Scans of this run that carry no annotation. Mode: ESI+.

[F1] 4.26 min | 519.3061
# m/z Int.
519.3065 100
517.4355 5
516.2866 14

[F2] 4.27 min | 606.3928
# m/z Int.
606.3992 100
604.4632 8
603.4431 9
567.3394 4
563.4230 5

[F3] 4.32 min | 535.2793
# m/z Int.
532.3827 2
514.2994 2
498.2781 11
497.2793 100
496.2944 44
441.2144 10
420.2301 2
385.1702 1
364.1772 3
363.1721 10
308.1106 5
307.1087 5
295.1910 3
251.0474 4

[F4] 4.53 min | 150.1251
# m/z Int.
150.1261 100
148.1117 1
136.1053 9
135.1014 54
134.0947 11
121.0776 1

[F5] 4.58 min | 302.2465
# m/z Int.
302.2508 100
288.2395 4
287.2277 10
286.2201 16
272.2034 3
271.1934 2
270.1851 2

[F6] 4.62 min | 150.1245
# m/z Int.
150.1250 100
148.1083 1
136.1036 11
135.1004 56
134.0944 17
120.0704 2

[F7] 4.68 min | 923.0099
# m/z Int.
923.0076 100
807.9960 17
789.9948 64
769.9750 17
678.9560 15
677.9769 70
675.9813 15
655.9786 15
565.9677 37
545.9594 39
543.9498 18
453.9510 19
452.9450 17
319.9309 19

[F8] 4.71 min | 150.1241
# m/z Int.
150.1264 100
136.1031 10
135.1011 59
134.0926 9
122.0885 2
120.0801 2

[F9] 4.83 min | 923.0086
# m/z Int.
923.0084 82
789.9942 100
677.9793 77
565.9616 50
519.2441 20
483.4214 21
453.9557 22
341.9363 23
329.2360 47
321.9315 32
266.9223 19
257.9385 22
250.9126 19
247.9326 25

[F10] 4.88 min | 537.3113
# m/z Int.
537.3183 50
535.3014 100
519.3379 7
497.2750 7
337.0956 11
330.2336 5
329.0890 19
315.1545 10
243.1323 8

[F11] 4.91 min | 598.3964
# m/z Int.
598.4036 100
596.6027 18
596.4879 5
596.3139 3
595.5443 8
595.4022 6
558.4535 3
555.4568 4
554.3445 5
338.0683 5
329.2379 5

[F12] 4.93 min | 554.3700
# m/z Int.
554.3735 100
552.5433 2
552.3300 11
551.6312 1
551.3271 21
550.6225 1
530.2665 1
515.3266 1
496.3092 1
311.2916 1
283.2895 1
270.2815 2
150.1265 1

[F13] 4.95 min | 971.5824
# m/z Int.
971.5803 14
950.3427 7
855.1860 6
581.4579 5
537.3349 6
501.5142 7
497.3036 14
496.3027 31
495.3005 100
414.2711 8
413.2558 14
393.3004 15
301.1423 5
226.9470 6

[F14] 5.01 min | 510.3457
# m/z Int.
510.3513 100
508.4652 5
507.8013 10
507.3607 7
467.3346 6
413.2662 5
385.2127 4
302.8753 4
260.1753 5

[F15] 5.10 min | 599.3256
# m/z Int.
599.3278 100
597.5164 2
596.5815 1
596.3745 2
382.8438 1
312.3261 1
136.1107 3

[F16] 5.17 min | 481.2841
# m/z Int.
481.2799 100
479.3519 3
478.3256 2
460.3209 2
457.3175 2
442.3277 3
441.3058 6
440.2995 2
439.3056 11
438.2857 3
437.2815 5
315.1579 1

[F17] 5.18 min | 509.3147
# m/z Int.
509.3167 100
507.3557 7
506.4232 3
483.3232 3
471.3640 3
470.3523 3
468.3440 3
467.3316 8
466.3330 3
465.3177 12
464.2953 4
385.3257 2
337.0917 3

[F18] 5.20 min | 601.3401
# m/z Int.
599.5414 13
599.3260 68
563.4240 11
562.4373 6
561.4047 8
558.5114 5
543.5450 5
507.2826 11
506.2786 12
505.2839 20
491.2599 5
469.3647 6
329.1700 20
328.1652 100

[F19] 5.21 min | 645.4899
# m/z Int.
645.4933 100
643.5836 9
643.3434 9
642.9054 5
642.4103 5
604.4537 6
603.4183 6
602.3422 6
601.3438 18
497.2895 10
330.8910 6
322.8676 5

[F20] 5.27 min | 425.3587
# m/z Int.
425.3573 100
423.3202 3
408.3000 1
342.8366 2
329.3305 2
315.2214 2
241.9224 1
222.9114 2

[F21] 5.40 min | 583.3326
# m/z Int.
583.3299 37
581.4979 4
580.5652 3
540.3244 24
539.3206 32
499.2803 11
498.2799 44
497.2743 100
442.2206 9
441.2146 22
385.1769 4
312.8712 5
220.1784 3
150.1233 3

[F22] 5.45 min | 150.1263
# m/z Int.
150.1243 100
148.1073 1
136.1026 7
135.0996 55
134.0913 8
122.0954 1
121.0819 1
120.0759 1

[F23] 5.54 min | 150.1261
# m/z Int.
150.1265 100
136.1044 5
135.1023 58
134.0938 9
120.0779 2

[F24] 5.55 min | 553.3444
# m/z Int.
551.6334 34
550.6295 62
516.2936 1
515.2954 2
500.2861 1
499.2834 6
498.2877 26
497.2813 100
442.2244 4
441.2187 16
385.1568 1
311.3039 1
298.3461 3

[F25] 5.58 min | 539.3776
# m/z Int.
539.3835 21
537.3542 100
536.4720 5
523.5067 9
499.2844 12
495.3880 5
313.1831 26
300.1689 8
299.1703 21

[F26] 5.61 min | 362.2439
# m/z Int.
362.2451 100
360.3139 11
359.3109 85
358.3129 12
344.2982 4
343.2878 9
342.2704 5
328.2677 3
300.8871 2
193.1866 4
158.9615 9

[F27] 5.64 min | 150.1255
# m/z Int.
150.1265 100
136.1052 4
135.1014 58
134.0926 8
121.0808 1
120.0753 3

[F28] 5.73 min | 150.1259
# m/z Int.
150.1249 100
136.1034 8
135.1004 62
134.0920 7
120.0766 2

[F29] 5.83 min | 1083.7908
# m/z Int.
556.3877 2
555.3883 10
554.3913 32
553.3884 99
315.1801 5
314.1849 17
313.1821 100
312.1742 1
263.1993 5

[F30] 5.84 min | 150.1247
# m/z Int.
150.1242 100
148.1039 1
136.1053 4
135.0995 63
134.0923 11
122.0900 1
120.0738 4

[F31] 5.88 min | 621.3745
# m/z Int.
580.4464 7
578.4355 6
555.4034 6
554.3890 9
553.3861 45
497.2799 6
385.1949 7
340.3614 13
314.1901 15
313.1804 100
311.2991 12
263.1866 6
151.1246 6
150.1218 21

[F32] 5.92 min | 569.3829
# m/z Int.
569.3793 100
567.4698 15
567.3053 7
566.5692 9
566.3833 10
401.1927 9
390.8588 9
324.8575 7
226.9520 30
158.9613 22

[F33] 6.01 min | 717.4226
# m/z Int.
662.3609 4
661.3719 5
502.8072 2
499.2868 3
498.2842 22
497.2773 100
442.2133 3
441.2213 22
420.8498 4
334.8569 3
330.8851 5
312.8808 5
226.9473 5

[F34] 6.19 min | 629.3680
# m/z Int.
629.3735 100
627.3906 1
626.6377 1
614.9727 1
330.8997 1
312.2986 1
226.9535 1
158.9517 1
150.1295 1

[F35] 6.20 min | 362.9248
# m/z Int.
158.9616 100

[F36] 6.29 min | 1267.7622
# m/z Int.
1203.7756 2
1202.7675 9
1201.7778 28
1200.7704 64
1199.7659 100
1198.7570 33
1197.7560 40
1196.7219 2
1195.7349 4
923.5759 2
922.5883 2
921.5580 3
899.5908 2
259.1711 2

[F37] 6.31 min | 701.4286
# m/z Int.
701.4271 100
697.8611 3
689.4667 3
646.3596 7
645.3735 2
630.3483 3
629.3436 4
244.1354 3
229.1185 2
226.9550 5
158.9615 3

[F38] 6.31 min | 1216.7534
# m/z Int.
1216.7472 100
1214.7534 25
1213.7375 26
1212.7102 9
1196.8119 5
1195.7451 9
989.3850 7
946.1378 7
488.8379 4

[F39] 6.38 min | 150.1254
# m/z Int.
150.1261 100
148.1089 1
136.1055 7
135.1025 58
134.0931 14
122.0925 2
120.0745 2

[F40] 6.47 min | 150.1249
# m/z Int.
150.1261 100
136.1051 7
135.1020 57
134.0924 9
122.0926 1
121.0826 1
120.0766 2

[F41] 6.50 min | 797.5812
# m/z Int.
797.5853 100
727.9708 2
505.7675 2
384.8657 2
362.8756 2
226.9469 3

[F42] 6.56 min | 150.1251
# m/z Int.
150.1261 100
136.1055 6
135.1009 59
134.0928 9
120.0778 3

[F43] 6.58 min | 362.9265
# m/z Int.
158.9672 100

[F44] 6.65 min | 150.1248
# m/z Int.
150.1253 100
136.1028 5
135.1000 48
134.0924 7
120.0758 2

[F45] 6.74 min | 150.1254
# m/z Int.
150.1253 100
148.1083 1
136.1015 5
135.1006 53
134.0916 9
122.0923 1
120.0734 2

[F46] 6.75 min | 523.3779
# m/z Int.
523.3857 100
521.4265 6
520.3074 3
483.3897 5
392.8328 2
369.2121 2
343.1658 3

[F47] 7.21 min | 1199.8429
# m/z Int.
687.4445 4
686.4426 19
685.4417 52
540.3998 1
539.4001 8
538.4024 32
537.4006 100

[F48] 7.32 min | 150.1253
# m/z Int.
150.1257 100
136.1047 9
135.1006 68
134.0928 10
122.0885 1
120.0757 1

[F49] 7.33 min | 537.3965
# m/z Int.
537.3973 100
535.4431 3
497.3707 1
496.3883 1
369.2196 1

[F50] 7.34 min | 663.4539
# m/z Int.
608.4011 8
607.3878 12
552.3337 19
551.3250 50
497.2867 13
496.2678 20
495.2669 100
440.2053 20
439.2029 49
384.1393 11
383.1484 39
327.0845 16
307.1155 9
158.9677 8

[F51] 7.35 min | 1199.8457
# m/z Int.
704.4690 2
703.4329 2
688.4452 3
687.4411 4
686.4388 20
685.4354 48
632.7883 2
540.4008 2
539.4036 10
538.3965 27
537.6324 3
537.3984 100
226.9526 3

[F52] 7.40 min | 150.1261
# m/z Int.
150.1257 100
138.0808 1
136.1049 6
135.1014 58
134.0939 12
120.0751 2

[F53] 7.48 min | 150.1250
# m/z Int.
150.1246 100
136.1023 8
135.0998 58
134.0917 5
133.0785 1
122.0924 1
120.0748 2

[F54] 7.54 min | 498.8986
# m/z Int.
496.7711 7
228.9740 5
226.9535 100
158.9629 23

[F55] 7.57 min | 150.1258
# m/z Int.
150.1254 100
136.1037 4
135.1014 63
134.0932 9
122.0927 1
120.0760 2

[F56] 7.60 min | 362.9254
# m/z Int.
158.9637 100

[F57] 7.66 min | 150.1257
# m/z Int.
150.1257 100
136.1038 5
135.1006 65
134.0931 9
122.0883 1
120.0775 2

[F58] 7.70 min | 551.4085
# m/z Int.
551.4135 100
549.4318 6
511.4077 9
509.3701 6
172.9505 7

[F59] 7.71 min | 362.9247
# m/z Int.
226.9535 28
158.9630 100

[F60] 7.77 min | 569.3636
# m/z Int.
569.3696 100
567.4606 4
566.5377 2
528.4993 2
526.4265 4
525.4032 6
226.9527 37
158.9605 14

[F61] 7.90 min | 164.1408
# m/z Int.
164.1402 100
150.1190 8
149.1194 17
136.1074 5
135.0986 21
134.0938 17

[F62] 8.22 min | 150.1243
# m/z Int.
150.1256 100
148.1076 1
136.1044 5
135.1013 71
134.0921 9
122.0903 2
120.0749 3

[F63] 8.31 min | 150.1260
# m/z Int.
150.1252 100
148.1084 1
136.1048 6
135.0999 60
134.0937 10
121.0862 1
120.0734 3

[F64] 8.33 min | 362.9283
# m/z Int.
359.3770 46
306.7903 41
158.9592 100

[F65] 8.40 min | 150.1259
# m/z Int.
150.1259 100
148.1077 1
136.1036 6
135.1020 60
134.0927 10
120.0764 3

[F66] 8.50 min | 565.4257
# m/z Int.
565.4219 100
563.4791 2
562.3494 1
521.3649 2
322.8658 3
301.2115 2
230.9228 4
226.9499 19
159.9655 3
158.9607 11

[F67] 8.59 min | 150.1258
# m/z Int.
150.1245 100
136.1026 7
135.1006 52
134.0919 9
120.0759 2

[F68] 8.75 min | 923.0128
# m/z Int.
923.0089 100
921.5053 14
790.9850 26
789.9904 92
677.9827 57
657.9776 19
566.9620 14
565.9630 33
454.9447 18
453.9485 35
432.9536 14
342.9216 33
341.9398 15
321.9307 17

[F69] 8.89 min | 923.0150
# m/z Int.
923.0053 100
790.9886 31
789.9869 65
678.9658 25
677.9837 73
657.9860 13
565.9633 39
563.9556 13
545.9467 17
453.9489 25
433.9694 19
431.9414 17
321.9325 37
319.9424 16

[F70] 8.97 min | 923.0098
# m/z Int.
923.0058 100
790.9966 27
789.9895 65
678.9766 19
677.9730 52
657.9739 19
565.9619 35
543.9590 22
454.9388 22
453.9429 20
431.9483 20
342.9200 25
341.9321 24
321.9299 30

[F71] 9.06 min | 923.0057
# m/z Int.
923.0039 100
807.9893 15
789.9865 78
678.9649 15
677.9781 64
657.9637 16
565.9705 49
543.9597 15
454.9387 17
453.9495 40
341.9243 14
339.9319 26
321.9270 38
319.9311 21

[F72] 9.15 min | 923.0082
# m/z Int.
923.0092 90
808.0044 14
790.9922 14
789.9869 100
678.9745 16
677.9770 85
565.9608 50
545.9617 14
454.9469 13
453.9512 22
433.9398 27
341.9297 12
321.9307 28
250.9080 16

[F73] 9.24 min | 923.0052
# m/z Int.
923.0186 100
789.9895 90
677.9771 87
565.9648 55
545.9577 18
543.9622 18
454.9354 15
453.9525 19
451.9539 15
433.9494 15
341.9352 18
321.9362 18
319.9432 19
236.9638 14

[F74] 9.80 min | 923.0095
# m/z Int.
923.0179 100
791.0038 16
789.9928 98
678.9728 16
677.9813 82
657.9658 16
565.9646 47
545.9544 18
453.9486 22
451.9550 17
433.9406 19
321.9290 27
319.9305 11
247.9425 13

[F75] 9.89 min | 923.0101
# m/z Int.
923.0186 100
790.9921 11
789.9954 63
678.9839 15
677.9789 51
565.9630 30
453.9451 20
451.9685 15
433.9405 8
431.9409 10
342.9199 8
321.9331 24
258.9530 8
248.9101 8

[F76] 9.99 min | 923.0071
# m/z Int.
923.0056 97
791.0009 11
789.9899 100
678.9801 15
677.9744 62
657.9603 14
566.9512 16
565.9649 41
545.9423 14
454.9422 13
453.9525 24
341.9332 11
321.9315 29
299.9315 12

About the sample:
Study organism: Multiple
Instrument: micrOTOF-Q II
Preparation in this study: Ethyl acetate extracts of isolate cultures; LC-MS on micrOTOF-Q II.
Extract: ethyl acetate
Treatment: root exudate added
Strain: isolate 205
